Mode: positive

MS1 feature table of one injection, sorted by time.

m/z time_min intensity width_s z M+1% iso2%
892.844 2.89 3.7e3 2 - - -
520.801 2.89 7.6e3 3 2 60 -
892.561 2.89 4.9e3 2 - - -
892.269 2.89 3.9e3 2 - - -
681.380 2.90 5.6e3 2 2 80 -
498.033 2.90 4.1e3 2 2 56 -
525.285 2.91 6.8e3 2 - - -
407.457 2.91 5.8e3 2 2 51 -
542.942 2.91 3.4e3 3 3 100 -
520.332 2.91 1.4e4 2 1 24 -
407.707 2.91 5.1e3 3 2 27 -
564.231 2.92 5.0e3 2 - - -
572.812 2.93 1.1e4 2 2 57 -
591.788 2.93 5.2e3 3 2 80 -
394.862 2.93 4.7e3 3 3 42 -
257.975 2.93 8.2e3 6 - - -
471.258 2.93 5.4e3 2 2 29 -
583.803 2.93 4.1e3 2 2 60 -
331.650 2.93 4.1e3 3 2 42 -
506.758 2.94 5.7e3 2 2 62 -
471.008 2.94 4.2e3 3 2 48 -
798.426 2.94 3.4e3 2 2 92 -
532.618 2.94 2.2e4 2 3 88 -
541.286 2.94 1.4e4 2 2 57 -
591.278 2.94 7.6e3 2 1 54 -
506.508 2.94 5.7e3 2 2 61 -
474.289 2.94 3.0e3 3 - - -
634.073 2.95 4.3e3 3 2 53 -
633.821 2.95 3.7e3 3 2 91 -
465.239 2.95 3.4e3 3 3 72 -
655.080 2.95 4.0e3 3 2 46 -
671.814 2.96 9.6e3 2 2 72 -
460.859 2.96 4.1e3 2 3 67 -
599.840 2.96 3.9e3 2 - - -
655.337 2.96 3.5e3 3 - - -
654.827 2.96 3.2e3 3 - - -
600.352 2.96 3.1e3 3 2 36 -
673.699 2.96 4.4e3 2 3 96 -
505.777 2.97 7.5e3 2 - - -
505.526 2.97 7.4e3 3 2 65 -
